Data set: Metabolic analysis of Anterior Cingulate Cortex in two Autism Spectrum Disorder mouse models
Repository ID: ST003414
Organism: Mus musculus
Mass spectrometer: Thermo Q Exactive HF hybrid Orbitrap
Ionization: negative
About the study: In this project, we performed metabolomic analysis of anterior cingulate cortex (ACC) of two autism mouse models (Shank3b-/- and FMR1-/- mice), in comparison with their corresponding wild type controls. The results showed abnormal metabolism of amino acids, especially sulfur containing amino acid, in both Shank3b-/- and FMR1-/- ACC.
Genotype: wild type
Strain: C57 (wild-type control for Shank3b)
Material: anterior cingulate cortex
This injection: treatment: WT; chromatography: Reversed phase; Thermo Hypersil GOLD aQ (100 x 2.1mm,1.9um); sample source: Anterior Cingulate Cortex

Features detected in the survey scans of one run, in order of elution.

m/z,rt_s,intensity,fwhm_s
242.9621,760,2.3e5,188
197.0229,760,2.3e5,121
279.1244,760,1.8e5,5
590.1580,760,1.7e5,4
527.2093,760,1.4e5,4
627.1350,760,1.4e5,4
229.1815,760,1.4e5,4
331.2498,760,1.0e5,5
413.1991,760,9.7e4,5
459.2051,761,8.4e5,5
118.3053,761,5.3e5,5
539.1201,761,3.1e5,4
613.0492,761,2.5e5,4
118.3080,761,2.4e5,5
583.1274,761,2.3e5,5
639.0463,761,2.2e5,4
118.5562,761,1.5e5,5
449.1744,761,1.3e5,4
474.2374,761,1.3e5,5
239.0342,761,1.2e5,99
485.2365,761,1.2e5,5
526.2122,761,1.1e5,4
360.2271,761,9.8e4,10
202.9496,762,1.7e5,115
327.2186,762,1.3e5,7
258.8654,762,1.3e5,111
335.2237,762,6.3e5,10
287.0389,763,2.1e5,114
585.3451,763,1.3e5,3
375.0223,763,1.3e5,4
160.9729,763,1.1e5,15
281.1435,763,1.4e5,3
115.8992,764,3.2e5,9
407.2814,764,2.4e5,4
115.9169,764,1.5e5,8
330.8651,764,9.8e4,61
370.2607,764,8.4e5,17
368.2451,764,2.1e5,10
314.9398,765,8.1e5,4
115.9442,765,3.2e5,10
318.9337,765,2.6e5,4
241.1816,765,5.9e5,3
380.2816,765,1.2e5,4
243.1971,766,1.7e5,3
332.9317,766,1.2e5,4
348.9007,766,6.7e5,4
333.2083,766,2.1e5,5
306.9079,766,1.9e5,5
304.9110,766,1.5e5,5
330.9348,766,1.5e5,4
879.8442,766,1.1e5,2
350.8978,767,8.8e5,4
261.1866,767,2.3e5,4
315.2549,767,1.5e5,5
354.8916,767,1.0e5,4
215.1659,768,5.0e5,3
301.2393,768,1.3e5,4
289.0320,768,1.8e5,114
341.1801,768,3.8e5,13
249.1866,768,1.3e5,4
290.0310,768,1.2e5,82
439.3193,769,2.5e5,5
379.2977,769,1.1e5,4
303.1974,769,1.0e5,6
176.0597,769,3.7e5,193
374.2924,769,1.2e5,7
194.0828,769,9.5e4,5
353.1802,770,5.5e5,10
145.0298,770,3.0e5,210
267.1973,770,3.8e5,4
115.9426,770,2.9e5,6
115.9163,770,1.9e5,12
556.2694,770,1.1e5,8
227.1660,771,3.6e5,4
260.8612,771,4.3e5,113
375.2188,771,1.4e5,6
341.2454,771,1.3e5,9
357.2462,771,1.3e5,4
351.2186,772,9.3e4,4
359.2237,772,4.4e5,4
115.8981,772,3.2e5,10
177.0560,773,4.9e5,213
531.3014,773,1.4e5,4
325.1697,773,9.9e4,4
311.2238,773,8.7e5,9
331.0460,774,1.5e5,109
116.9521,775,1.6e5,4
160.9733,775,1.0e5,8
327.1646,775,1.3e5,4
115.9170,775,1.5e5,12
439.3193,776,2.1e5,4
190.0753,776,3.3e5,97
332.0426,776,1.7e5,110
373.2799,776,9.7e4,12
243.1972,776,3.4e5,3
115.8994,776,2.9e5,4
160.9392,776,2.4e5,2
116.9069,776,1.6e5,4
285.2079,777,6.1e5,4
299.0272,777,1.1e5,5
229.1815,778,5.5e5,4
223.0195,778,2.0e5,124
301.2394,778,1.2e5,4
307.1594,778,1.5e5,3
323.2236,778,1.2e5,4
373.2029,778,1.5e5,4
214.8753,778,9.4e4,77
315.1976,779,1.2e5,4
241.1816,779,8.3e5,3
287.2236,779,5.3e5,5
265.0308,779,4.9e5,113
320.0616,779,3.1e5,147
281.2130,779,2.9e5,5
281.1436,779,2.2e5,3
350.0528,779,1.7e5,95
307.0425,779,1.0e6,114
115.9164,779,1.6e5,6
321.0582,780,2.0e5,142
278.0500,780,1.7e5,122
231.1397,781,1.2e5,3
335.1915,781,1.2e5,4
428.8747,781,1.1e5,4
430.8718,781,1.0e5,4
244.0281,781,1.0e5,105
115.9437,781,3.2e5,5
115.8996,781,2.6e5,2
255.1973,781,2.5e5,6
308.0415,781,2.5e5,105
144.0334,781,2.1e5,215
313.1820,781,2.0e5,3
116.9515,781,1.7e5,9
160.9728,781,1.1e5,19
355.1958,783,3.7e5,13
344.8806,783,1.8e5,83
159.0454,783,1.0e5,84
295.2287,783,3.0e5,4
242.8506,784,3.5e5,118
415.2617,784,1.2e5,3
219.1761,784,1.4e5,7
337.2394,784,1.3e5,8
249.1501,784,1.6e5,3
195.1396,784,1.1e5,4
311.1332,785,3.3e5,3
115.9166,785,1.7e5,8
238.0380,785,1.6e5,172
333.0394,785,1.0e5,97
309.0380,786,1.6e5,81
349.1698,786,1.1e5,4
215.1659,786,1.1e5,11
343.8841,787,1.4e5,80
264.0344,787,6.7e5,118
349.0566,787,1.6e5,93
115.9167,787,1.5e5,5
314.2710,787,1.0e5,7
374.2922,787,4.5e5,5
287.2235,788,1.6e5,4
243.1971,789,7.2e5,3
473.2212,789,1.4e5,8
413.1997,789,9.7e4,4
315.0758,789,2.1e5,4
309.2081,789,1.6e5,4
298.0473,789,1.2e5,4
214.8600,790,6.9e5,125
297.0480,790,5.5e5,4
314.0790,790,3.0e5,4
261.8615,790,1.3e5,112
457.3197,790,9.8e4,4
115.8992,790,3.3e5,8
303.1825,790,1.2e5,22
197.1552,791,7.7e5,4
115.9163,791,1.9e5,9
116.9525,792,1.7e5,8
257.2129,792,1.0e5,4
116.9339,792,9.5e4,5
131.0141,792,6.2e5,250
325.1694,792,1.4e5,4
307.1595,792,1.4e5,3
384.3129,793,7.9e5,6
255.1973,793,3.7e5,4
335.1916,793,1.7e5,6
116.9054,793,1.7e5,15
345.1506,793,1.1e5,3
115.8976,793,2.7e5,4
274.8770,794,2.9e5,117
303.0569,794,1.5e5,104
318.7783,794,1.4e5,109
277.1816,794,1.2e5,6
304.0534,795,4.8e5,116
319.0653,795,2.3e5,107
330.2083,795,2.0e5,3
325.2393,795,1.5e5,6
259.8650,795,1.5e5,111
381.0737,795,1.0e5,3
316.7799,795,1.0e6,117
229.1816,795,2.7e5,4
308.2241,795,1.7e5,13
381.3490,795,1.3e5,6
297.2079,796,1.3e5,22
296.2238,796,2.3e5,12
256.1925,797,3.4e5,3
279.1973,797,1.6e5,6
279.0464,797,1.3e5,108
317.7800,798,3.7e5,113
538.2593,798,1.7e5,5
372.2765,798,5.4e5,5
312.2554,798,2.3e5,5
314.7855,798,1.9e5,116
283.1381,798,1.9e5,8
415.2619,798,1.5e5,4
341.1803,798,1.4e5,3
369.1958,798,9.9e4,4
318.0689,798,9.6e4,96
116.9338,798,9.5e4,10
374.2922,798,5.6e5,5
314.2710,798,1.5e5,5
351.1858,799,1.0e5,4
287.2236,799,9.6e5,4
352.2501,799,3.2e5,8
115.9273,799,1.5e5,3
341.2131,800,1.0e6,4
292.2291,800,8.2e5,20
386.3288,800,3.8e5,6
115.8986,800,3.3e5,9
598.3477,800,1.1e5,4
335.2237,800,6.9e5,5
247.1709,800,2.5e5,4
305.2140,800,1.4e5,4
288.0353,801,2.7e5,161
116.9242,801,9.6e4,6
267.1972,801,3.4e5,11
257.2129,801,1.8e5,3
516.2745,801,1.7e5,5
540.2747,802,4.0e5,9
281.2129,802,1.6e5,6
333.1540,802,1.4e5,6
291.1974,802,1.2e5,5
116.9525,803,1.5e5,13
556.2692,803,1.5e5,11
116.9060,804,1.7e5,19
116.9070,804,1.4e5,6
307.2287,804,1.3e5,5
394.1702,804,9.3e4,11
401.3030,805,3.2e5,4
115.8992,805,3.1e5,7
363.2548,805,1.1e5,6
116.9331,805,9.8e4,10
255.1973,805,4.2e5,3
370.2607,805,4.2e5,10
218.8529,805,3.8e5,115
115.9171,805,1.2e5,8
494.0957,806,1.2e5,10
301.2182,806,4.9e5,3
381.3551,806,1.3e5,11
276.2340,806,1.1e5,12
367.1628,807,2.3e5,9
259.0496,807,1.4e5,131
303.1975,807,9.3e4,5
293.1801,807,4.0e5,4
325.1490,808,2.2e5,3
381.3439,808,1.7e5,4
391.2868,808,1.3e5,4
291.1644,808,5.5e5,3
333.2082,808,3.3e5,4
361.2061,808,1.6e5,6
457.3195,808,1.3e5,6
363.1856,808,1.2e5,5
391.0896,808,1.0e5,3
115.8978,809,3.5e5,5
162.0440,809,3.1e5,209
222.0231,809,2.5e5,120
287.2235,809,1.7e5,5
381.0769,809,1.8e5,13
429.2769,810,2.9e5,4
299.7771,810,1.7e5,113
309.1751,811,2.0e5,3
150.0240,811,1.8e5,230
223.2074,811,1.2e5,3
359.2234,812,1.7e5,7
492.2745,812,1.5e5,7
357.2759,812,1.4e5,2
594.3430,812,9.9e4,6
247.1711,812,9.9e4,4
223.1710,813,5.0e5,3
115.9231,813,4.2e5,7
257.2129,813,3.6e5,4
348.2764,814,1.8e5,6
315.1973,814,1.4e5,4
301.2181,814,6.9e5,4
363.2355,814,4.6e5,4
419.1543,814,2.8e5,4
401.2319,814,2.3e5,3
436.1676,814,1.4e5,3
362.2393,814,1.2e5,2
285.9568,815,1.2e5,113
229.1815,815,9.7e4,9
346.2607,815,9.4e4,4
267.1970,816,7.2e5,5
494.2904,816,2.7e5,6
396.1859,816,2.5e5,6
440.1932,816,1.9e5,7
296.2602,816,1.0e6,7
496.1115,816,4.8e5,6
395.1543,816,1.9e5,4
340.2672,816,1.7e5,6
234.8205,816,1.4e5,46
363.0798,817,4.4e5,4
135.8953,817,3.9e5,135
287.2237,817,2.9e5,4
347.1516,817,2.7e5,4
381.0711,817,2.1e5,12
137.8924,817,1.5e5,82
596.3576,817,1.2e5,3
321.2442,818,3.1e5,9
299.0962,818,2.8e5,5
820.3617,818,2.7e5,6
221.1554,818,1.9e5,7
200.1216,818,1.8e5,3
304.1994,818,1.5e5,3
351.0497,818,1.0e5,91
395.0848,818,9.8e4,4
281.1741,819,8.2e5,5
211.1709,819,8.1e5,10
375.1332,819,4.9e5,5
376.1308,819,4.8e5,5
115.9231,819,4.5e5,6
299.2234,819,3.1e5,5
471.3353,819,3.0e5,6
305.1957,819,2.8e5,4
261.1883,819,2.7e5,4
357.2082,819,1.9e5,4
377.1281,819,1.7e5,3
386.1654,819,1.2e5,8
393.1787,819,2.8e5,8
235.1712,819,2.0e5,6
314.2428,819,1.9e5,6
129.0215,819,1.3e5,94
312.2553,819,1.2e5,13
379.1568,819,1.0e5,6
237.1867,820,7.7e5,4
311.2237,820,6.4e5,7
455.3041,820,1.3e5,13
341.2514,820,1.3e5,9
165.0359,820,1.1e5,131
255.1973,821,8.6e5,4
397.1699,821,1.2e5,6
285.2443,822,6.1e5,4
115.8994,822,3.6e5,17
327.1645,822,2.0e5,6
381.0868,822,1.9e5,18
313.1488,822,1.8e5,5
317.1798,822,9.6e4,5
335.1911,823,1.2e5,3
309.1751,824,2.7e5,4
115.9163,824,1.7e5,42
343.2287,824,1.0e6,5
115.9433,824,3.7e5,8
116.9515,824,1.8e5,36
284.2321,824,1.1e5,10
165.0414,825,1.1e6,5
149.0101,825,7.5e5,5
315.2549,825,2.6e5,5
166.0411,825,1.2e5,3
278.2495,826,5.5e5,6
429.2769,826,3.2e5,4
516.2744,826,1.3e5,6
381.3490,827,3.2e5,19
654.4212,827,2.0e5,6
591.4138,827,1.6e5,4
287.2234,828,2.3e5,5
293.1802,828,1.8e5,3
297.0480,828,1.3e5,4
640.4052,828,1.1e5,5
345.2443,829,2.5e5,5
309.2445,829,1.1e5,25
130.0177,830,4.8e5,236
310.2396,830,4.8e5,8
291.1974,830,1.9e5,5
439.3438,830,1.9e5,13
301.2182,830,4.0e5,4
234.1506,830,3.3e5,5
237.1867,831,2.3e5,5
307.1955,831,2.1e5,24
116.9058,831,1.7e5,11
264.1975,831,1.3e5,20
321.0901,831,9.8e4,5
293.2131,832,8.1e5,5
115.8980,832,3.4e5,11
538.2593,832,1.3e5,5
1064.0207,832,9.9e4,8
163.0404,833,4.7e5,228
115.9230,833,4.4e5,5
381.3543,833,3.6e5,3
116.9312,833,2.1e5,10
407.1063,833,2.1e5,4
391.1786,833,1.7e5,4
116.9528,833,1.3e5,5
495.3813,833,1.2e5,3
383.1395,833,1.1e5,36
397.2369,833,1.1e5,14
267.0145,833,9.8e4,16
